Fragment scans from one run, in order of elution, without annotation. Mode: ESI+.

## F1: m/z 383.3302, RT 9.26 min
1. 157.0973 = 10
2. 163.1348 = 10
3. 163.1799 = 10
4. 173.1466 = 8
5. 175.1075 = 9
6. 195.0835 = 8
7. 205.1907 = 6
8. 246.2186 = 7
9. 247.2399 = 16
10. 249.1775 = 8
11. 365.3897 = 8
12. 378.7872 = 6
13. 381.3624 = 16
14. 383.3293 = 100

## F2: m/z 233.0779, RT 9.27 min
1. 143.6920 = 5
2. 233.0800 = 100

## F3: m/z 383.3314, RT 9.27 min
1. 83.0530 = 9
2. 111.1102 = 11
3. 169.1070 = 17
4. 188.1269 = 13
5. 201.1797 = 11
6. 219.2199 = 11
7. 227.1705 = 9
8. 229.1866 = 14
9. 338.3392 = 15
10. 381.3577 = 23
11. 383.3339 = 100

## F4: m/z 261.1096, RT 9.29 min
1. 107.0888 = 71
2. 203.1809 = 76
3. 227.1378 = 96
4. 242.2085 = 100

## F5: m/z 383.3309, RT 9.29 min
1. 115.9704 = 6
2. 227.1502 = 23
3. 240.1687 = 40
4. 262.1055 = 30
5. 363.2312 = 27
6. 366.1995 = 52
7. 381.0404 = 13
8. 381.1380 = 100
9. 381.2200 = 40

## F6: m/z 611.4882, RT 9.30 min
1. 181.1181 = 5
2. 239.1705 = 5
3. 243.1555 = 6
4. 257.2256 = 6
5. 267.1546 = 10
6. 295.1909 = 7
7. 297.2753 = 13
8. 298.2659 = 6
9. 307.2655 = 6
10. 353.2788 = 8
11. 411.3777 = 10
12. 609.4542 = 7
13. 609.5084 = 5
14. 611.4880 = 100

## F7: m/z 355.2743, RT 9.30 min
1. 222.0528 = 10
2. 299.1520 = 11
3. 353.2315 = 12
4. 353.2787 = 4
5. 355.2724 = 100

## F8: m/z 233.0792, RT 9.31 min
1. 127.0671 = 5
2. 233.0803 = 100

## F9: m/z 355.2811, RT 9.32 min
1. 246.1581 = 60
2. 265.2399 = 58
3. 336.1691 = 34
4. 338.3339 = 100
5. 353.2733 = 73

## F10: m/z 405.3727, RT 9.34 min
1. 93.0687 = 45
2. 97.1047 = 94
3. 119.0919 = 89
4. 139.0771 = 81
5. 163.0807 = 85
6. 164.0826 = 58
7. 167.1107 = 52
8. 195.1275 = 100
9. 209.1255 = 47
10. 251.2045 = 43
11. 255.2107 = 66
12. 265.1996 = 50
13. 281.0838 = 43
14. 387.2570 = 48

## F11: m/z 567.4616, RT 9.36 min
1. 97.0713 = 5
2. 163.1157 = 4
3. 179.1779 = 3
4. 245.2285 = 4
5. 287.2476 = 4
6. 397.3565 = 4
7. 416.2984 = 4
8. 471.3141 = 5
9. 548.5181 = 4
10. 564.5095 = 7
11. 565.4196 = 4
12. 565.5106 = 6
13. 565.5838 = 4
14. 567.4602 = 100

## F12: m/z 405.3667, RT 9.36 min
1. 93.0622 = 57
2. 139.0843 = 64
3. 163.0810 = 90
4. 167.1041 = 55
5. 195.0681 = 61
6. 237.1860 = 35
7. 269.2328 = 40
8. 288.8474 = 47
9. 337.1020 = 100
10. 403.1949 = 26

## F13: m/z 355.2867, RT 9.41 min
1. 167.1111 = 100
2. 352.7669 = 35
3. 353.2028 = 92

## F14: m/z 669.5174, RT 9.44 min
1. 118.0956 = 3
2. 166.1092 = 3
3. 175.1592 = 2
4. 201.1583 = 2
5. 227.2018 = 3
6. 233.1501 = 2
7. 297.2733 = 2
8. 337.2499 = 3
9. 365.1324 = 3
10. 441.3236 = 2
11. 470.3126 = 3
12. 666.5703 = 6
13. 667.5740 = 3
14. 669.5258 = 100

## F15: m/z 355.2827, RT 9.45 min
1. 79.9115 = 16
2. 133.0847 = 16
3. 159.0661 = 10
4. 179.1064 = 19
5. 240.0686 = 14
6. 283.2015 = 11
7. 352.9741 = 4
8. 353.2900 = 12
9. 353.3500 = 5
10. 355.2798 = 100

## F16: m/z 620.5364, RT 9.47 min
1. 95.0692 = 7
2. 124.0936 = 9
3. 175.1217 = 5
4. 183.0754 = 5
5. 227.1992 = 100
6. 228.2068 = 15
7. 271.2386 = 6
8. 291.2673 = 5
9. 323.2812 = 7
10. 603.5219 = 6
11. 617.5010 = 5
12. 618.4709 = 6
13. 618.5652 = 6
14. 620.5452 = 44

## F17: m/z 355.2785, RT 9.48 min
1. 192.0967 = 67
2. 236.1525 = 43
3. 239.1440 = 100
4. 337.2372 = 78
5. 353.2620 = 74

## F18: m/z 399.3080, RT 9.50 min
1. 95.0445 = 18
2. 101.8679 = 10
3. 107.0866 = 15
4. 173.1360 = 12
5. 235.1055 = 8
6. 254.1989 = 12
7. 313.2456 = 12
8. 337.1128 = 9
9. 355.2006 = 10
10. 396.2660 = 9
11. 397.2754 = 12
12. 397.3223 = 29
13. 397.3466 = 32
14. 399.3087 = 100

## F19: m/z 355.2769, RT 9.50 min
1. 243.1242 = 11
2. 245.8472 = 6
3. 280.2341 = 5
4. 294.1960 = 10
5. 353.1912 = 18
6. 355.2793 = 100

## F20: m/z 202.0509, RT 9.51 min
1. 87.0237 = 7
2. 114.0287 = 10
3. 137.9685 = 7
4. 161.0771 = 9
5. 175.0622 = 8
6. 202.0515 = 100

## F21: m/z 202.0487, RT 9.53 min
1. 87.0255 = 13
2. 185.1532 = 19
3. 202.0498 = 100

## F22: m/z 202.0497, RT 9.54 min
1. 87.0364 = 11
2. 142.0302 = 22
3. 159.0346 = 9
4. 202.0507 = 100

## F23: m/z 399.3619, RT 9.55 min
1. 97.0632 = 37
2. 103.9749 = 38
3. 109.0622 = 100
4. 161.1200 = 34
5. 163.1617 = 48
6. 171.1133 = 34
7. 183.1169 = 32
8. 187.1372 = 27
9. 207.1348 = 41
10. 241.1825 = 40
11. 245.1760 = 30
12. 331.3000 = 36
13. 381.3306 = 31
14. 397.3445 = 77

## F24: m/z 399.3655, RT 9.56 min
1. 95.0846 = 39
2. 97.0656 = 100
3. 110.0730 = 43
4. 116.1142 = 41
5. 131.0706 = 44
6. 152.0425 = 36
7. 159.0957 = 53
8. 161.1246 = 58
9. 171.1200 = 44
10. 217.2006 = 52
11. 259.2505 = 35
12. 290.2942 = 34
13. 303.3046 = 38
14. 397.3349 = 92

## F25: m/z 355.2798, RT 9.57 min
1. 109.1074 = 11
2. 165.0943 = 15
3. 222.0552 = 16
4. 229.2451 = 9
5. 251.2286 = 18
6. 279.2229 = 9
7. 321.2062 = 5
8. 353.2180 = 13
9. 353.3079 = 16
10. 353.7008 = 9
11. 355.2804 = 100

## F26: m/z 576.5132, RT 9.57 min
1. 195.1208 = 5
2. 227.1989 = 100
3. 228.1985 = 13
4. 260.9645 = 6
5. 261.1488 = 4
6. 279.2233 = 5
7. 285.1703 = 4
8. 291.1986 = 5
9. 295.2316 = 4
10. 337.1078 = 10
11. 338.1091 = 5
12. 559.4838 = 9
13. 573.4836 = 4
14. 574.3942 = 4

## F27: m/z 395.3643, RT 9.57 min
1. 93.0700 = 27
2. 125.1419 = 21
3. 133.0979 = 31
4. 187.1523 = 21
5. 195.1177 = 38
6. 214.1709 = 25
7. 221.2231 = 39
8. 337.0909 = 71
9. 337.1254 = 26
10. 338.1032 = 25
11. 377.2899 = 28
12. 377.3232 = 39
13. 379.3198 = 23
14. 395.3656 = 100

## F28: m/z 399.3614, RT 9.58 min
1. 97.0646 = 56
2. 107.0699 = 63
3. 109.0645 = 73
4. 123.0833 = 56
5. 169.0661 = 71
6. 193.1948 = 50
7. 213.1631 = 93
8. 242.1869 = 49
9. 257.2208 = 54
10. 273.2181 = 59
11. 298.1257 = 61
12. 381.3182 = 60
13. 381.3622 = 100
14. 397.3744 = 60

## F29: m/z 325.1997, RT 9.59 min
1. 161.1369 = 100
2. 227.1546 = 85
3. 256.8957 = 55
4. 323.0790 = 54
5. 323.1862 = 60
6. 323.2514 = 81

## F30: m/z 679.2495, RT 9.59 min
1. 113.0676 = 4
2. 130.1226 = 4
3. 243.1001 = 5
4. 283.2139 = 4
5. 283.2471 = 4
6. 337.0224 = 6
7. 337.1049 = 48
8. 338.0976 = 7
9. 365.1348 = 100
10. 366.1395 = 23
11. 367.1368 = 4
12. 676.6090 = 4
13. 677.5060 = 4
14. 677.5673 = 4

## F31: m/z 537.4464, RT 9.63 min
1. 197.1942 = 2
2. 237.1429 = 2
3. 256.0181 = 2
4. 262.2576 = 2
5. 282.2431 = 1
6. 291.0903 = 1
7. 309.2572 = 2
8. 326.3039 = 2
9. 441.3320 = 2
10. 475.3217 = 1
11. 489.8252 = 3
12. 535.3815 = 1
13. 535.4442 = 1
14. 537.4438 = 100

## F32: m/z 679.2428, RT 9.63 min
1. 227.1996 = 4
2. 255.2357 = 8
3. 283.2298 = 4
4. 283.2627 = 18
5. 337.0479 = 4
6. 337.1062 = 51
7. 338.0778 = 5
8. 338.1067 = 6
9. 361.2317 = 3
10. 365.1372 = 100
11. 366.1339 = 31
12. 367.1421 = 4
13. 676.5027 = 4
14. 677.5099 = 4

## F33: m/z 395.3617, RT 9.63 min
1. 143.0854 = 17
2. 147.1176 = 11
3. 148.1164 = 12
4. 149.1273 = 15
5. 181.2031 = 15
6. 195.1282 = 19
7. 213.1727 = 11
8. 214.1755 = 15
9. 227.1880 = 13
10. 334.9805 = 12
11. 337.0977 = 39
12. 338.1095 = 14
13. 377.2962 = 12
14. 395.3655 = 100

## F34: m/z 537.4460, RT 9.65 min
1. 149.0462 = 3
2. 176.0345 = 3
3. 211.8707 = 2
4. 225.0671 = 3
5. 235.2076 = 4
6. 282.2769 = 11
7. 351.2030 = 2
8. 405.4041 = 2
9. 498.2977 = 2
10. 514.4766 = 2
11. 516.4393 = 2
12. 532.4340 = 3
13. 535.3959 = 3
14. 537.4469 = 100

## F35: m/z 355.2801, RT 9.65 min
1. 244.1676 = 100
2. 279.2404 = 84
3. 353.2746 = 51

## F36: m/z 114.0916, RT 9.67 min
1. 113.0669 = 14
2. 114.0331 = 11
3. 114.0916 = 100
4. 114.1260 = 3

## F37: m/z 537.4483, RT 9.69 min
1. 172.8663 = 4
2. 227.1992 = 5
3. 233.0789 = 3
4. 253.1857 = 6
5. 253.2563 = 4
6. 262.2273 = 4
7. 275.2232 = 5
8. 282.2933 = 3
9. 329.3081 = 5
10. 337.0975 = 4
11. 507.8284 = 3
12. 535.4215 = 2
13. 535.4572 = 3
14. 537.4525 = 100

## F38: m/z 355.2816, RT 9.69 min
1. 127.0882 = 61
2. 200.1191 = 100
3. 310.2520 = 59
4. 353.3402 = 71

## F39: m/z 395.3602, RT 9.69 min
1. 80.9385 = 61
2. 111.0965 = 43
3. 133.0974 = 45
4. 137.1338 = 45
5. 149.0511 = 37
6. 159.1192 = 100
7. 160.1207 = 36
8. 173.1140 = 64
9. 173.1319 = 77
10. 337.1054 = 95
11. 338.1291 = 47
12. 376.3148 = 48
13. 377.2989 = 85
14. 393.4147 = 46

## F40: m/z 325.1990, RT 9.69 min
1. 124.0896 = 58
2. 126.0784 = 12
3. 133.0791 = 32
4. 233.1462 = 53
5. 274.8751 = 29
6. 305.1415 = 20
7. 307.2210 = 100
8. 323.1693 = 37
9. 323.2145 = 32

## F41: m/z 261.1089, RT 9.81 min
1. 177.1546 = 6
2. 188.1091 = 8
3. 258.7252 = 4
4. 261.1077 = 100

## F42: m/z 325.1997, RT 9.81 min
1. 159.1209 = 13
2. 211.0884 = 17
3. 213.0504 = 15
4. 224.0708 = 8
5. 243.9574 = 12
6. 245.0238 = 5
7. 267.1592 = 14
8. 291.1859 = 21
9. 316.0055 = 3
10. 323.1812 = 12
11. 325.1972 = 100

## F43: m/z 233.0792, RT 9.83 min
1. 111.7826 = 5
2. 124.0894 = 16
3. 192.6182 = 5
4. 216.0726 = 10
5. 233.0806 = 100

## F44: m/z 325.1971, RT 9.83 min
1. 109.0960 = 7
2. 125.0927 = 8
3. 141.0952 = 9
4. 256.8715 = 10
5. 263.8982 = 7
6. 266.2292 = 7
7. 298.9812 = 4
8. 302.9218 = 11
9. 325.2008 = 100

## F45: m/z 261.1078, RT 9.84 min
1. 232.2408 = 100

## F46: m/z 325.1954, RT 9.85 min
1. 233.8915 = 62
2. 268.1479 = 91
3. 291.2050 = 100
4. 297.2327 = 53
5. 307.0016 = 60

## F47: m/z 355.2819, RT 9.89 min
1. 284.1715 = 7
2. 287.0177 = 7
3. 353.2761 = 8
4. 355.2795 = 100

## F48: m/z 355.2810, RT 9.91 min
1. 230.1515 = 10
2. 241.1330 = 8
3. 255.0919 = 9
4. 294.0579 = 7
5. 353.3624 = 13
6. 355.2828 = 100

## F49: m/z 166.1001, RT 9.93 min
1. 83.0641 = 8
2. 110.0754 = 8
3. 121.0799 = 21
4. 122.0720 = 16
5. 124.0865 = 25
6. 136.0828 = 17
7. 149.0884 = 12
8. 166.1035 = 100

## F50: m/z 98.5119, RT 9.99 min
1. 86.9798 = 32
2. 87.0043 = 100
3. 90.9436 = 34
4. 96.0165 = 54

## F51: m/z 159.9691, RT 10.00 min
1. 95.0850 = 25
2. 97.9607 = 19
3. 105.0381 = 19
4. 106.1000 = 16
5. 118.0873 = 35
6. 119.9741 = 12
7. 125.0945 = 34
8. 130.9684 = 28
9. 134.9907 = 9
10. 140.9421 = 23
11. 141.9501 = 29
12. 142.0808 = 20
13. 159.9719 = 100

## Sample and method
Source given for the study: environmental samples
Acquired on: maXis
Study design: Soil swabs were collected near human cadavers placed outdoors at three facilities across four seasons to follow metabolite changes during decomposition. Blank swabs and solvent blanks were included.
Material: soil swab near human cadaver
Treatment: cadaver decomposition
Method: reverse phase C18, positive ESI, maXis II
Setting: semi-arid steppe facility
Data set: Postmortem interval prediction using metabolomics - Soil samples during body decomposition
